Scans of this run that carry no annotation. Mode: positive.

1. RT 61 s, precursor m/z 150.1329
90.9810 [12]
91.0531 [16]
93.0657 [13]
106.0662 [20]
107.0811 [11]
116.9254 [22]
116.9448 [15]
117.0741 [13]
119.0743 [11]
120.0820 [42]
124.0064 [14]
124.8856 [16]
134.0956 [93]
134.9376 [12]
135.1038 [100]
136.1067 [29]
137.0748 [11]
148.1092 [15]

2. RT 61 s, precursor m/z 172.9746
115.9678 [46]
116.9330 [42]
117.9347 [31]
120.0165 [42]
120.9252 [33]
124.9745 [44]
125.9666 [34]
132.0023 [38]
133.9778 [87]
134.9404 [33]
138.9515 [46]
142.9858 [73]
151.9412 [38]
152.9530 [52]
154.9364 [32]
156.9624 [100]
158.9705 [46]
170.9647 [32]

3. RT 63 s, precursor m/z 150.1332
90.9638 [17]
94.0667 [12]
105.0560 [11]
107.0687 [15]
107.9829 [6]
116.9325 [37]
120.0808 [42]
134.0692 [17]
134.0958 [97]
134.9463 [24]
134.9625 [8]
135.1035 [100]
136.1103 [18]

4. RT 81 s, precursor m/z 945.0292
318.1170 [25]
655.4363 [100]
752.7574 [42]
754.2215 [64]
781.6858 [58]
813.7407 [61]
817.5829 [78]
824.7002 [34]
827.6348 [58]
945.0198 [63]

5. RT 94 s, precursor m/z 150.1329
104.0080 [8]
106.0599 [10]
116.9313 [41]
117.0695 [8]
118.0708 [9]
120.0803 [44]
120.9185 [12]
134.0962 [49]
134.9393 [12]
135.1033 [100]
136.1064 [33]

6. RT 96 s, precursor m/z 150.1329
92.9446 [17]
93.1040 [5]
116.9317 [8]
118.0642 [11]
120.0789 [29]
121.0980 [13]
134.0948 [91]
135.1032 [100]
136.1070 [39]

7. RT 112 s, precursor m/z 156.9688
97.9584 [50]
99.9585 [15]
106.9606 [40]
106.9946 [15]
111.0088 [16]
115.9711 [25]
124.9545 [18]
125.9688 [20]
133.9772 [100]
134.0301 [20]
134.9367 [17]
134.9759 [18]
138.9616 [17]
140.9629 [16]
142.9883 [21]
149.9533 [17]
152.9511 [16]
152.9831 [19]

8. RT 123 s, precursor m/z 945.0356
639.2039 [80]
704.7346 [100]
723.2670 [40]
774.1101 [64]
866.6869 [62]
924.3899 [72]
942.9616 [68]
945.0392 [64]

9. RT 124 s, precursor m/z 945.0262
107.0626 [52]
676.8054 [94]
778.7141 [56]
782.7568 [100]
810.6293 [73]
813.6295 [83]
814.7539 [44]
823.6514 [88]
924.6637 [44]
928.0979 [38]

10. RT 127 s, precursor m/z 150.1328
93.0656 [13]
94.0802 [17]
104.0040 [13]
106.0610 [14]
107.0769 [11]
108.0842 [16]
117.0652 [13]
120.0783 [29]
120.0912 [17]
121.0871 [13]
134.0679 [21]
134.0958 [86]
134.9416 [14]
135.0804 [4]
135.1028 [100]
136.1001 [10]
137.1119 [14]

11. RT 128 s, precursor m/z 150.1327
93.0676 [9]
107.0729 [10]
109.0881 [7]
116.9320 [12]
119.0854 [7]
120.0781 [19]
134.0958 [38]
134.9394 [8]
135.1024 [100]
135.9609 [3]
136.1065 [38]
148.1092 [13]
150.1288 [26]

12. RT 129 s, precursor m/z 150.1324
93.0677 [7]
101.9482 [3]
106.0619 [12]
116.9341 [7]
117.0740 [7]
120.0797 [17]
121.0895 [8]
133.0872 [7]
134.0953 [43]
135.1045 [100]
136.1095 [15]
137.8612 [4]

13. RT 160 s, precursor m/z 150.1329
94.0636 [8]
106.0629 [7]
108.0739 [8]
109.0132 [10]
116.8780 [6]
116.9841 [10]
118.0643 [6]
120.0778 [24]
121.0017 [5]
121.0857 [11]
122.0922 [9]
128.0050 [6]
134.0950 [70]
134.9370 [4]
135.1034 [100]
136.1095 [14]
137.1492 [6]
148.1066 [9]

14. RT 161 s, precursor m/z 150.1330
90.9011 [8]
91.0548 [10]
93.0656 [8]
94.0683 [7]
104.0506 [9]
106.0639 [7]
107.0747 [8]
117.0673 [6]
118.0794 [6]
120.0815 [37]
132.0831 [7]
134.0954 [62]
134.9415 [7]
134.9577 [5]
135.1033 [100]
136.1072 [25]

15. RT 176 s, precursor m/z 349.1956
98.8633 [79]
124.9879 [83]
139.0062 [100]
160.9970 [80]
185.9075 [67]
197.0124 [67]
201.9369 [53]
245.8562 [62]
268.8898 [70]
271.9826 [62]
290.9415 [75]
299.8966 [74]
302.9060 [64]
308.8999 [75]
309.2988 [59]
317.8342 [32]
331.0831 [62]

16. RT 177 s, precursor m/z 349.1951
127.0028 [71]
170.9308 [86]
184.9317 [98]
185.0102 [78]
193.8793 [70]
221.1106 [89]
223.8833 [75]
234.9271 [84]
242.9034 [86]
244.1488 [76]
251.9028 [100]
269.9250 [89]
276.1038 [81]
282.9347 [81]
292.8589 [98]
305.8848 [73]
334.1825 [79]
344.8941 [97]

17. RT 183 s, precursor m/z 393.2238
115.0052 [73]
129.0995 [81]
149.0211 [77]
157.0143 [80]
177.0790 [79]
183.0018 [99]
205.9642 [100]
214.9223 [77]
221.9284 [80]
260.9151 [86]
289.9002 [94]
293.9057 [74]
299.8723 [96]
310.9740 [80]
318.8647 [83]
329.8963 [86]
356.8757 [80]
373.1754 [79]

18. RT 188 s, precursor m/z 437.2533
135.0018 [63]
151.0029 [67]
159.0131 [69]
168.0651 [86]
199.0791 [75]
252.9083 [76]
253.1489 [93]
284.0238 [69]
294.9333 [61]
323.8763 [86]
333.0992 [100]
338.9252 [81]
358.1812 [67]
367.3314 [68]
374.0022 [65]
378.8752 [68]
393.0203 [61]
398.8773 [57]

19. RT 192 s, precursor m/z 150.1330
104.0468 [6]
105.0622 [7]
106.0621 [11]
107.0739 [15]
116.9319 [16]
119.0700 [6]
120.0809 [32]
120.9384 [8]
121.0764 [9]
122.0946 [6]
123.1083 [11]
124.0729 [7]
134.0463 [9]
134.0965 [88]
135.1041 [100]
136.1061 [25]
142.9929 [8]
148.1141 [9]

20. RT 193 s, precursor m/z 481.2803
143.1143 [81]
195.9440 [77]
225.0823 [68]
232.8881 [85]
272.9781 [68]
275.9058 [71]
313.1539 [71]
330.9093 [79]
333.9319 [83]
340.8923 [100]
358.3775 [81]
383.1449 [63]
401.8764 [69]
409.9760 [65]
413.0685 [64]
426.8162 [77]
428.3430 [87]
478.7782 [64]

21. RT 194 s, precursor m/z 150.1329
91.0551 [5]
104.9440 [4]
106.0068 [6]
106.0663 [6]
107.0730 [4]
115.0522 [5]
116.9320 [7]
117.0687 [5]
119.0717 [6]
120.0793 [20]
121.0873 [5]
122.0911 [5]
123.0951 [7]
134.0958 [45]
134.9396 [3]
135.1034 [100]
136.1087 [14]

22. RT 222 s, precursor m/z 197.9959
95.0829 [18]
106.9885 [23]
110.0986 [18]
116.9283 [34]
120.9515 [31]
122.9497 [51]
134.9436 [20]
135.0805 [17]
138.9521 [64]
139.9498 [16]
140.9613 [40]
148.9800 [16]
156.9637 [28]
158.9689 [51]
174.9710 [100]
176.9806 [51]
185.9373 [16]
192.9910 [17]

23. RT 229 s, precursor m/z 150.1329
91.0587 [5]
93.0675 [4]
105.0620 [6]
106.0640 [6]
107.0750 [8]
109.0879 [5]
118.0729 [4]
119.0698 [5]
120.0809 [16]
121.0835 [8]
133.8295 [7]
134.0965 [57]
135.1042 [100]
135.9375 [5]
136.1040 [5]
136.9651 [5]
137.1072 [5]
146.9704 [6]

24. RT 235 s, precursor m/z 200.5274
98.9960 [17]
101.9475 [20]
116.0299 [19]
119.0897 [16]
131.9712 [16]
140.9579 [35]
148.0029 [17]
154.9787 [19]
156.1777 [18]
156.9771 [24]
158.9699 [100]
171.1185 [17]
171.9030 [19]
176.9806 [50]
185.0457 [24]
191.0524 [16]
194.9857 [29]
198.9560 [18]

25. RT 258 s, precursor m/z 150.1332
94.0660 [5]
103.0503 [4]
104.0060 [3]
104.0609 [3]
106.0675 [3]
107.0728 [7]
108.0801 [3]
115.0563 [3]
117.0717 [4]
119.0674 [6]
120.0808 [25]
121.0857 [8]
132.0810 [3]
134.0957 [46]
135.1034 [100]
136.1082 [13]
136.8371 [4]
148.1127 [3]

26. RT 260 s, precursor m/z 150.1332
91.0511 [4]
94.0639 [5]
104.0100 [5]
105.0569 [8]
106.0617 [4]
107.0727 [5]
109.0963 [5]
119.0742 [3]
120.0797 [19]
122.0920 [5]
134.0964 [41]
135.1034 [100]
136.1081 [20]
138.0900 [4]
148.1112 [4]

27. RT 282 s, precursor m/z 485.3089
182.0930 [5]
197.0822 [5]
275.0700 [5]
319.2426 [11]
337.2502 [33]
355.2685 [8]
370.8340 [6]
391.6882 [6]
412.2835 [100]
413.2885 [20]
414.2874 [5]
423.2711 [5]
426.4503 [5]
430.2966 [17]
431.3001 [10]
432.2968 [6]
450.3122 [7]
474.2616 [7]

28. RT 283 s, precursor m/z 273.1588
99.9864 [47]
107.0832 [55]
131.9988 [60]
166.0871 [46]
168.0678 [50]
188.1018 [46]
196.1056 [50]
197.0908 [48]
206.1125 [71]
208.0976 [46]
225.9191 [49]
226.0806 [46]
231.1459 [63]
235.1264 [89]
237.1151 [50]
244.1335 [53]
246.2121 [47]
253.1355 [100]

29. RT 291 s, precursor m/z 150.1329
94.0713 [3]
102.0105 [3]
104.0488 [4]
118.0682 [3]
120.0802 [18]
121.0829 [5]
122.0943 [3]
133.0735 [3]
134.0955 [49]
135.1036 [100]
136.1075 [13]

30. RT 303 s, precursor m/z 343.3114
96.0870 [23]
101.9483 [16]
109.1005 [17]
111.0781 [18]
151.0399 [15]
183.1743 [30]
184.0345 [19]
186.9157 [16]
190.0002 [17]
197.0460 [16]
226.2214 [18]
229.0530 [16]
240.2329 [100]
241.2328 [26]
242.9565 [24]
247.8575 [17]
248.9365 [17]
262.8767 [26]

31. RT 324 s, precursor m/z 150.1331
91.0519 [5]
103.0502 [3]
105.0539 [3]
107.0689 [3]
119.0729 [5]
120.0809 [18]
121.0762 [3]
122.1017 [4]
133.0872 [3]
134.0966 [68]
134.9555 [3]
135.1040 [100]
136.1068 [26]

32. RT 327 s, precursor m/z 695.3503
107.9687 [71]
171.0612 [63]
189.1290 [63]
205.0800 [86]
255.1197 [94]
271.1237 [65]
283.1094 [83]
322.0529 [81]
345.1758 [93]
356.1434 [96]
358.8791 [69]
398.8741 [75]
482.2382 [72]
532.7734 [68]
534.2628 [65]
542.8671 [100]
590.3193 [64]
693.4338 [97]

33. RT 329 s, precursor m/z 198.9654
99.9846 [18]
113.9726 [19]
114.0895 [33]
120.9540 [29]
122.9477 [28]
123.9512 [17]
124.9437 [18]
131.9785 [17]
138.9510 [85]
140.9578 [85]
141.9561 [19]
156.9625 [59]
157.9670 [19]
158.9677 [100]
174.9735 [39]
175.9847 [18]
176.9800 [38]
195.0289 [17]

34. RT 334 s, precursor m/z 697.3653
124.0419 [86]
249.1186 [79]
270.0987 [75]
279.1553 [83]
333.2123 [100]
353.2196 [83]
354.2003 [97]
406.1367 [73]
431.3262 [70]
491.2696 [81]
495.9300 [75]
509.1939 [73]
518.8633 [81]
525.9047 [68]
547.5789 [87]
567.3654 [71]
695.1586 [83]
695.3790 [71]

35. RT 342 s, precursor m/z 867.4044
293.2204 [6]
301.9059 [6]
432.9770 [6]
437.1947 [13]
451.1785 [6]
451.2630 [11]
452.1555 [6]
453.1661 [100]
454.1679 [46]
455.1686 [14]
456.1778 [5]
532.1897 [8]
533.7381 [6]
662.1199 [6]
705.7720 [8]
748.7629 [6]
752.6344 [6]
777.7928 [5]

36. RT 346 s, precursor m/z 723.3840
123.0751 [88]
157.0143 [78]
188.1474 [98]
281.0968 [78]
337.2202 [67]
339.1893 [100]
341.2119 [68]
369.1840 [75]
383.1642 [85]
432.8939 [70]
498.2770 [62]
501.3381 [88]
521.2776 [75]
597.7740 [93]
613.4504 [62]
720.3434 [82]
721.3585 [83]
721.4228 [78]

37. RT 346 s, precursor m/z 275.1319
98.9733 [25]
107.0530 [21]
110.9756 [25]
120.0231 [18]
131.0018 [100]
131.0858 [17]
134.9371 [17]
149.0116 [24]
161.1358 [26]
166.0846 [18]
167.0301 [19]
173.0293 [18]
191.0233 [28]
201.9340 [18]
203.0271 [37]
210.9561 [19]
211.9798 [18]
233.0277 [17]

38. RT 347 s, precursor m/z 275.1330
97.0373 [15]
105.0703 [25]
111.0193 [15]
118.0316 [16]
118.0753 [14]
125.0146 [17]
131.0005 [100]
131.0875 [15]
132.0050 [36]
142.9999 [17]
149.0125 [63]
158.9978 [15]
161.0929 [16]
197.0123 [14]
211.9827 [18]
217.0575 [17]
223.0475 [14]
245.9373 [16]

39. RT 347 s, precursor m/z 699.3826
121.1026 [79]
135.1129 [96]
159.1086 [69]
163.0590 [82]
201.1599 [79]
229.1070 [84]
278.8955 [73]
311.2408 [82]
371.2287 [85]
375.2659 [82]
378.0392 [76]
479.2310 [99]
508.6189 [78]
509.3283 [100]
515.7850 [76]
524.9144 [82]
607.1529 [81]
697.4426 [76]

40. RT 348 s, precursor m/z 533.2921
123.0776 [72]
185.0434 [100]
209.1272 [50]
231.1062 [66]
237.1080 [49]
261.1380 [49]
277.1309 [55]
315.1649 [52]
345.0358 [48]
345.2059 [51]
367.2030 [48]
371.2221 [50]
390.7405 [54]
411.3280 [63]
412.3983 [47]
414.1218 [61]
427.2161 [49]
440.0967 [60]

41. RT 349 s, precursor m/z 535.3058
107.9605 [40]
123.0379 [48]
124.0843 [47]
132.1032 [40]
138.0742 [43]
139.1145 [67]
149.0630 [40]
224.1164 [42]
250.1127 [44]
335.2067 [46]
360.0040 [43]
394.2930 [42]
404.1626 [43]
406.8477 [43]
418.2671 [45]
427.2736 [46]
447.3786 [43]
533.2700 [100]

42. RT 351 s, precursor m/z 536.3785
104.1074 [100]
132.1012 [22]
237.1474 [14]
249.2225 [12]
252.1404 [12]
253.1020 [22]
283.3506 [13]
293.0605 [12]
312.9218 [12]
331.1667 [15]
332.1852 [15]
335.1916 [14]
337.1768 [13]
345.2534 [12]
413.8499 [14]
461.2062 [13]
484.1674 [13]
534.2759 [22]

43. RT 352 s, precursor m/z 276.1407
98.9760 [15]
105.0698 [18]
110.1092 [12]
112.9888 [17]
117.0677 [28]
119.0136 [14]
131.0014 [100]
131.0860 [19]
134.9942 [16]
147.0323 [27]
149.0109 [22]
152.9479 [14]
156.0366 [20]
161.0073 [15]
161.0679 [14]
183.9079 [12]
191.0240 [17]
213.9290 [12]

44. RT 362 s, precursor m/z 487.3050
113.0587 [81]
161.1387 [65]
219.0122 [68]
223.9194 [68]
235.1261 [81]
272.2195 [72]
277.0811 [81]
286.9030 [71]
288.8784 [81]
304.9084 [91]
319.1844 [72]
334.8423 [96]
346.0604 [74]
356.8502 [100]
429.2256 [97]
429.2834 [74]
430.1952 [74]
442.7558 [93]

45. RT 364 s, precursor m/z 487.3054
104.1076 [72]
153.1161 [69]
159.1337 [85]
164.0797 [82]
206.9193 [78]
212.0986 [78]
271.1495 [92]
310.8231 [70]
317.1319 [100]
334.6595 [72]
335.9350 [78]
342.8646 [74]
345.2345 [80]
351.1242 [84]
353.8444 [70]
408.7516 [76]
431.2185 [70]
452.8072 [81]

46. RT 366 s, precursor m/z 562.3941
104.1068 [100]
132.0995 [49]
178.1115 [12]
288.9240 [12]
294.2300 [12]
303.1693 [12]
305.1025 [11]
306.2403 [11]
343.1669 [12]
351.2176 [11]
370.9145 [13]
375.2545 [12]
383.9389 [19]
385.2748 [12]
403.8537 [11]
405.9080 [12]
423.2834 [13]
465.8548 [14]

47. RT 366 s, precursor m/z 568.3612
104.1066 [27]
105.1112 [9]
112.1335 [9]
157.0967 [9]
167.0683 [10]
184.0723 [100]
185.0812 [10]
203.1038 [8]
209.0778 [10]
229.1131 [8]
279.1150 [10]
307.1674 [10]
334.8818 [10]
338.1164 [9]
359.3163 [9]
449.2823 [10]
503.2786 [9]
541.8331 [9]

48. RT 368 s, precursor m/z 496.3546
124.9994 [18]
184.0733 [100]
185.0745 [17]
223.0866 [8]
232.9036 [10]
235.2268 [10]
239.2301 [9]
293.0743 [8]
312.3871 [9]
312.9959 [9]
313.2776 [10]
328.8711 [8]
336.9980 [11]
355.1453 [10]
371.1528 [8]
374.8542 [9]
394.8344 [9]
408.3180 [9]

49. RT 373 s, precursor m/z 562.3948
70.9117 [16]
91.0607 [24]
104.1063 [98]
105.1098 [34]
107.9665 [21]
132.1014 [100]
134.9996 [21]
203.0669 [18]
279.1449 [20]
336.1905 [18]
342.9162 [17]
378.9995 [20]
399.1917 [16]
401.8563 [20]
404.8621 [19]
415.9695 [16]
475.3354 [17]
519.3937 [17]

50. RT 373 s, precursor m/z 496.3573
104.1065 [24]
143.0095 [4]
163.0133 [9]
163.1124 [5]
166.0617 [5]
184.0730 [100]
185.0762 [6]
186.0723 [4]
211.1317 [5]
226.9612 [5]
245.1078 [6]
258.1061 [7]
266.1522 [4]
275.1393 [6]
313.2712 [8]
325.1617 [5]
350.8931 [5]
478.3262 [5]

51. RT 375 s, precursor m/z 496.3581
104.1068 [36]
105.1110 [18]
109.1006 [10]
125.0007 [13]
153.1604 [9]
166.0665 [9]
184.0742 [100]
185.0765 [27]
195.0619 [9]
197.0739 [10]
220.0586 [10]
249.1908 [8]
307.2337 [11]
313.2740 [14]
322.2061 [9]
323.2287 [9]
349.8873 [9]
478.3352 [26]

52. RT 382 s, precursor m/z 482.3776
104.1063 [100]
105.1114 [16]
124.9950 [37]
140.1445 [20]
151.0728 [21]
166.0643 [17]
180.0420 [16]
183.0426 [16]
184.0731 [42]
185.0757 [16]
200.1342 [24]
228.9328 [18]
305.1309 [17]
323.1613 [17]
335.1483 [18]
339.1938 [17]
340.8636 [16]
435.3123 [19]

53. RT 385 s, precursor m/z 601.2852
195.1008 [75]
209.0749 [100]
249.1563 [84]
255.0654 [82]
275.0502 [77]
317.1887 [75]
319.1909 [79]
325.0094 [95]
339.1674 [75]
425.8710 [87]
454.8254 [93]
455.2797 [74]
468.7889 [74]
473.1944 [93]
482.8147 [92]
557.2190 [84]
559.1703 [75]
599.3079 [85]

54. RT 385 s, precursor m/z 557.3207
109.1030 [16]
111.1221 [19]
123.1193 [25]
124.1261 [18]
126.1386 [16]
151.1474 [19]
239.2362 [100]
240.2383 [16]
240.9226 [16]
257.2493 [28]
267.1174 [15]
300.9245 [16]
313.1257 [13]
313.2687 [38]
314.2871 [18]
321.2066 [14]
401.8524 [16]
446.8515 [16]

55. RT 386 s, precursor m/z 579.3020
115.0351 [7]
133.0240 [7]
215.1851 [9]
230.9973 [8]
248.9998 [12]
249.1249 [9]
277.1468 [9]
296.1585 [8]
329.1233 [8]
336.2307 [8]
341.0424 [9]
342.0434 [9]
353.2653 [100]
354.2696 [14]
359.0372 [9]
365.1418 [8]
481.3001 [10]
563.2675 [8]

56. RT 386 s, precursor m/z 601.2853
159.0007 [61]
200.9511 [79]
249.1940 [73]
252.9909 [69]
270.9858 [70]
293.0568 [91]
299.1836 [66]
315.1893 [74]
343.0195 [86]
359.0183 [96]
379.3832 [80]
428.7715 [83]
444.4946 [100]
450.0462 [83]
450.8403 [81]
453.4429 [74]
490.8021 [70]
539.8383 [96]

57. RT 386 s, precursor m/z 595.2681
109.0320 [69]
113.0564 [64]
137.1401 [100]
169.0834 [72]
206.9566 [69]
209.0807 [72]
232.1385 [82]
282.9747 [81]
300.9958 [64]
321.2423 [64]
362.8598 [60]
362.9319 [60]
380.9587 [67]
462.8142 [72]
474.2167 [71]
498.7704 [61]
522.4599 [65]
577.2276 [71]

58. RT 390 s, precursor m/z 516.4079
97.0275 [61]
104.1072 [100]
105.1070 [76]
123.1148 [61]
132.1034 [95]
135.1175 [69]
158.9647 [60]
243.9375 [65]
254.1030 [67]
265.1853 [52]
265.2502 [52]
332.1447 [63]
332.9034 [53]
365.3621 [55]
375.8636 [66]
390.2752 [53]
400.7876 [58]
457.2902 [58]

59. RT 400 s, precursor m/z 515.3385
121.1005 [67]
133.9749 [64]
155.0555 [71]
183.1204 [64]
235.0403 [60]
237.9295 [60]
265.2116 [78]
300.9246 [60]
305.0261 [66]
334.8892 [63]
350.8746 [100]
371.9771 [73]
395.2730 [67]
446.8559 [61]
467.8243 [61]
478.3604 [60]
499.2463 [72]
513.1807 [60]

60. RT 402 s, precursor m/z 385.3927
109.1006 [8]
133.1010 [6]
137.0632 [6]
147.0793 [7]
177.9170 [7]
185.0294 [8]
230.9483 [6]
233.0916 [8]
267.2541 [7]
296.8713 [9]
297.2315 [10]
302.8991 [6]
303.1139 [8]
324.3253 [100]
325.1493 [6]
325.3291 [44]
326.3257 [14]
383.2618 [8]

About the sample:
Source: Acropora yongei
Instrument: maXis
Run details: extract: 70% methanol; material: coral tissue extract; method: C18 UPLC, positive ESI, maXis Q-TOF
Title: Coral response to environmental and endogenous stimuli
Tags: coral, bleaching, growth, ontogeny
